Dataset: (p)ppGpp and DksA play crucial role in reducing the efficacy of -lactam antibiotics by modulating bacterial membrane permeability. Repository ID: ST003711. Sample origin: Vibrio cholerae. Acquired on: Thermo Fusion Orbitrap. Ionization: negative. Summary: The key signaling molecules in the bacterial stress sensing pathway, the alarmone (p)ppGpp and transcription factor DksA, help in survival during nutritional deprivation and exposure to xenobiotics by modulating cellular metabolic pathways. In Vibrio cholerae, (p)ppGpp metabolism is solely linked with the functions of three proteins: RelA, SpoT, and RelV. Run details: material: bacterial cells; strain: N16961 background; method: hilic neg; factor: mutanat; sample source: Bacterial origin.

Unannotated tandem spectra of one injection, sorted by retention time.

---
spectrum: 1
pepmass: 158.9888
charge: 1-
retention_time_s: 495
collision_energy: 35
msms:
  - [59.0135, 100]
  - [61.0176, 4]

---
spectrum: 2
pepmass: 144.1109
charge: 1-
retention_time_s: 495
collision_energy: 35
msms:
  - [60.0166, 33]
  - [61.9879, 100]
  - [99.9252, 57]
  - [124.9110, 28]
  - [144.1104, 45]

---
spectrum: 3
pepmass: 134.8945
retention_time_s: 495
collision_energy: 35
msms:
  - [59.0134, 36]
  - [99.9252, 51]
  - [107.0360, 39]
  - [110.9513, 32]
  - [134.8940, 100]

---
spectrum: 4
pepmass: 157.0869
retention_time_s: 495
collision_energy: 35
msms:
  - [59.0135, 100]

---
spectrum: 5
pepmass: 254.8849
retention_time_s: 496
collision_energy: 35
msms:
  - [59.0135, 100]
  - [116.9717, 9]
  - [156.9901, 8]

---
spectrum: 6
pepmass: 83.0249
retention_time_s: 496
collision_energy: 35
msms:
  - [54.7051, 71]
  - [55.7695, 100]
  - [56.8017, 73]
  - [60.9519, 86]
  - [62.1676, 70]
  - [65.2565, 76]

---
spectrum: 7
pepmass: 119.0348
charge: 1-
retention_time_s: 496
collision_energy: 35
msms:
  - [59.0135, 100]

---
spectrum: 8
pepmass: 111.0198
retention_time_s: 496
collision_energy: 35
msms:
  - [53.0632, 45]
  - [56.9795, 48]
  - [95.1069, 47]
  - [111.0194, 100]

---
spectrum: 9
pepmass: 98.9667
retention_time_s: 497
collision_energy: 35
msms:
  - [57.0824, 12]
  - [59.0136, 100]
  - [60.9928, 78]
  - [94.0964, 15]

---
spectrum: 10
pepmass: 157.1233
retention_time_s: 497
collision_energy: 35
msms:
  - [59.0135, 100]

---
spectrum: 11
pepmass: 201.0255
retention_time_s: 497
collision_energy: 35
msms:
  - [59.0135, 100]
  - [87.9438, 14]
  - [88.9353, 14]
  - [157.8555, 17]
  - [170.8362, 14]
  - [176.1249, 16]

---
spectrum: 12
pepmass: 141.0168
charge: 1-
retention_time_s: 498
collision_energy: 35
msms:
  - [59.0135, 100]

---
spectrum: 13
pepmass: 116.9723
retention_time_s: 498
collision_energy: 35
msms:
  - [52.0117, 26]
  - [59.0134, 100]
  - [73.0289, 92]
  - [99.9252, 41]

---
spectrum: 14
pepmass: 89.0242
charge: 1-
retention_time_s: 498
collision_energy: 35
msms:
  - [51.5562, 58]
  - [53.2762, 50]
  - [67.5965, 52]
  - [72.5280, 47]
  - [73.1325, 48]
  - [75.8668, 53]
  - [84.1927, 53]
  - [89.0240, 100]

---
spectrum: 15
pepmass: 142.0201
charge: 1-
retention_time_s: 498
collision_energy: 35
msms:
  - [59.0135, 100]
  - [60.0168, 23]

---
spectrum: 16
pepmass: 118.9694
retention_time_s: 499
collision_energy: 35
msms:
  - [59.0135, 100]

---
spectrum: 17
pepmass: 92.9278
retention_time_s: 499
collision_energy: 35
msms:
  - [58.0244, 41]
  - [59.0134, 57]
  - [62.0501, 42]
  - [65.0140, 100]

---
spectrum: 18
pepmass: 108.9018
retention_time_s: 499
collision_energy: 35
msms:
  - [53.2629, 94]
  - [55.6065, 97]
  - [60.0602, 87]
  - [69.2795, 89]
  - [74.4928, 100]
  - [87.4574, 82]
  - [99.3075, 85]

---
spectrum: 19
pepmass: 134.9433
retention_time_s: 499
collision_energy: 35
msms:
  - [59.0135, 100]
  - [60.0685, 41]
  - [76.0188, 46]
  - [85.8816, 56]
  - [107.0494, 48]

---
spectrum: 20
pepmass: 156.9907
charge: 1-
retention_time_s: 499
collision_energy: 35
msms:
  - [59.0135, 100]

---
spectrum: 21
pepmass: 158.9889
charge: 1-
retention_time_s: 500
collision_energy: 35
msms:
  - [59.0135, 100]
  - [61.0176, 5]

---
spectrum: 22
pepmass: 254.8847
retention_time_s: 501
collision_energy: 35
msms:
  - [59.0135, 100]
  - [116.9721, 5]
  - [156.9904, 4]

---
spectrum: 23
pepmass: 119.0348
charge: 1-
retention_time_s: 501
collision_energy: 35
msms:
  - [59.0135, 100]

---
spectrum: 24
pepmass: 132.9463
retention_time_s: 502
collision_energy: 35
msms:
  - [59.0135, 100]
  - [71.0134, 32]
  - [96.9691, 16]
  - [115.0031, 26]

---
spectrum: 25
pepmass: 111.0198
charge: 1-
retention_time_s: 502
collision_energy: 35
msms:
  - [55.9018, 52]
  - [65.9030, 64]
  - [68.9945, 61]
  - [84.1160, 55]
  - [90.0240, 67]
  - [111.0195, 100]

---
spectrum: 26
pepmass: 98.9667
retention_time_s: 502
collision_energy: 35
msms:
  - [52.2253, 16]
  - [59.0135, 100]
  - [60.9926, 77]
  - [72.6495, 17]
  - [97.3804, 16]

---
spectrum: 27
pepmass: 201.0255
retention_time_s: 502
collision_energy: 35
msms:
  - [58.0239, 16]
  - [59.0135, 100]
  - [62.9471, 22]
  - [81.0637, 20]
  - [132.1467, 20]
  - [141.9347, 17]
  - [171.0796, 18]

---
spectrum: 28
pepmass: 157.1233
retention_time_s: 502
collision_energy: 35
msms:
  - [59.0135, 100]

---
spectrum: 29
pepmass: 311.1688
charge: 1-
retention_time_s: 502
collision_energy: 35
msms:
  - [59.0134, 14]
  - [82.9328, 15]
  - [183.0116, 43]
  - [277.0854, 14]
  - [311.1678, 100]

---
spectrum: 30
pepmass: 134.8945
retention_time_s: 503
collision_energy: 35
msms:
  - [53.0369, 38]
  - [59.0135, 94]
  - [134.8938, 100]

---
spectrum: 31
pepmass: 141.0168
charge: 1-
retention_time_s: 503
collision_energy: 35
msms:
  - [59.0135, 100]

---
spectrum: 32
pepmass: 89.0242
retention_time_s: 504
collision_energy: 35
msms:
  - [60.8888, 33]
  - [89.0239, 100]

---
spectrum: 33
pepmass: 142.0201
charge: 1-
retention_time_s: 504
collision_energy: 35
msms:
  - [59.0135, 100]
  - [60.0169, 23]

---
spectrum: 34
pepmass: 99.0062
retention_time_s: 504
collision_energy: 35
msms:
  - [59.0135, 100]
  - [60.0914, 18]
  - [60.9926, 78]
  - [74.0630, 18]
  - [84.9031, 19]

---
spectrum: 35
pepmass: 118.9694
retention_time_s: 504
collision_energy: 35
msms:
  - [59.0135, 100]

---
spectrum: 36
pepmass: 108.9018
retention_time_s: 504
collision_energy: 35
msms:
  - [52.5227, 71]
  - [58.6465, 80]
  - [79.9492, 75]
  - [80.1302, 100]
  - [80.8901, 76]
  - [87.4823, 75]
  - [102.9494, 71]
  - [104.1897, 74]

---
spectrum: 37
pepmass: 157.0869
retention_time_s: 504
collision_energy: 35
msms:
  - [59.0135, 100]

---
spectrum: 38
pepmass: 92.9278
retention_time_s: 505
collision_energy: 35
msms:
  - [50.0203, 31]
  - [59.0134, 70]
  - [61.0893, 31]
  - [65.0140, 100]

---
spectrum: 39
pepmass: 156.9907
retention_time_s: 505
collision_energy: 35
msms:
  - [59.0135, 100]

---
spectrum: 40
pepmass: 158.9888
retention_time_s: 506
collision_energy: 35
msms:
  - [59.0135, 100]
  - [61.0176, 5]

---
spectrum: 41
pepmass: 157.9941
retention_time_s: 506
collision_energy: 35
msms:
  - [59.0135, 100]
  - [60.0168, 26]

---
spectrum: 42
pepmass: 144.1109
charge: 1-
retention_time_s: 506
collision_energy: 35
msms:
  - [57.9598, 35]
  - [58.0672, 29]
  - [59.0135, 41]
  - [61.9879, 100]
  - [99.9254, 29]

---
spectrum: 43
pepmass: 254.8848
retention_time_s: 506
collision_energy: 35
msms:
  - [59.0135, 100]
  - [116.9722, 6]
  - [156.9896, 4]

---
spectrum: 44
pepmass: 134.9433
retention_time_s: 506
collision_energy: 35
msms:
  - [59.0134, 100]
  - [63.0062, 56]
  - [99.9251, 67]

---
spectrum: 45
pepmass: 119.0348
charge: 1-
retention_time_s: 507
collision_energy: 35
msms:
  - [59.0135, 100]

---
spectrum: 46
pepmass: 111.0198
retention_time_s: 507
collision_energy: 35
msms:
  - [66.8865, 45]
  - [88.0378, 46]
  - [94.1065, 50]
  - [111.0195, 100]

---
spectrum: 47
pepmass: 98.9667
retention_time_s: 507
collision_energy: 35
msms:
  - [50.2681, 13]
  - [50.4968, 16]
  - [59.0135, 100]
  - [60.9928, 83]
  - [82.4588, 13]

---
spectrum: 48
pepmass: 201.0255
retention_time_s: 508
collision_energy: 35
msms:
  - [53.6047, 19]
  - [53.6636, 18]
  - [59.0135, 100]
  - [67.1292, 21]
  - [87.8580, 17]
  - [89.8210, 21]
  - [95.1925, 17]
  - [101.6089, 16]
  - [135.2504, 17]
  - [152.3947, 21]
  - [157.8228, 21]
  - [174.7087, 21]

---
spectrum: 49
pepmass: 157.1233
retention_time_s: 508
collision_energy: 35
msms:
  - [59.0135, 100]

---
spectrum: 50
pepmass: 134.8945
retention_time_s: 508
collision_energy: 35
msms:
  - [59.0134, 60]
  - [59.9235, 34]
  - [71.8931, 29]
  - [99.9252, 40]
  - [107.0358, 41]
  - [134.8940, 100]

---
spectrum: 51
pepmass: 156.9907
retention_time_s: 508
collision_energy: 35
msms:
  - [59.0135, 100]

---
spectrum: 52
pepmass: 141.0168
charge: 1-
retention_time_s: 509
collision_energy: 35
msms:
  - [59.0135, 100]

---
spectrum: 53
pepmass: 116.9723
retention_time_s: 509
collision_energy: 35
msms:
  - [59.0133, 100]
  - [70.9424, 20]
  - [73.0290, 81]
  - [99.9252, 31]

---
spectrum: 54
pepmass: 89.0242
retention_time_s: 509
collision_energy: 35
msms:
  - [54.3707, 37]
  - [56.1100, 47]
  - [59.0133, 45]
  - [70.3221, 37]
  - [83.2945, 44]
  - [85.4807, 44]
  - [89.0238, 100]

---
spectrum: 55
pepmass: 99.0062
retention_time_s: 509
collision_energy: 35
msms:
  - [51.2861, 14]
  - [56.2088, 15]
  - [59.0134, 72]
  - [60.9928, 100]
  - [70.1761, 15]
  - [73.7666, 16]
  - [84.6342, 17]
  - [95.4793, 16]

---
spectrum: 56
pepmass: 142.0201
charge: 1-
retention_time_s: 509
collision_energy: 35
msms:
  - [59.0135, 100]
  - [60.0168, 21]

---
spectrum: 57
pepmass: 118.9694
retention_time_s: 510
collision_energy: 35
msms:
  - [59.0135, 100]

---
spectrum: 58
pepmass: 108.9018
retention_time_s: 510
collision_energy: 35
msms:
  - [54.5554, 89]
  - [72.7043, 88]
  - [72.8393, 93]
  - [88.1105, 100]
  - [100.8795, 90]

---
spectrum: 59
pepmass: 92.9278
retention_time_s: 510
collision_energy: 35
msms:
  - [51.2824, 41]
  - [54.7209, 39]
  - [59.0135, 77]
  - [60.5875, 47]
  - [60.6262, 42]
  - [63.3421, 42]
  - [65.0141, 100]
  - [84.7122, 44]
  - [89.2697, 41]

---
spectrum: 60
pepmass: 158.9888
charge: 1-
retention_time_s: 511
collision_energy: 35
msms:
  - [59.0135, 100]
  - [61.0176, 6]
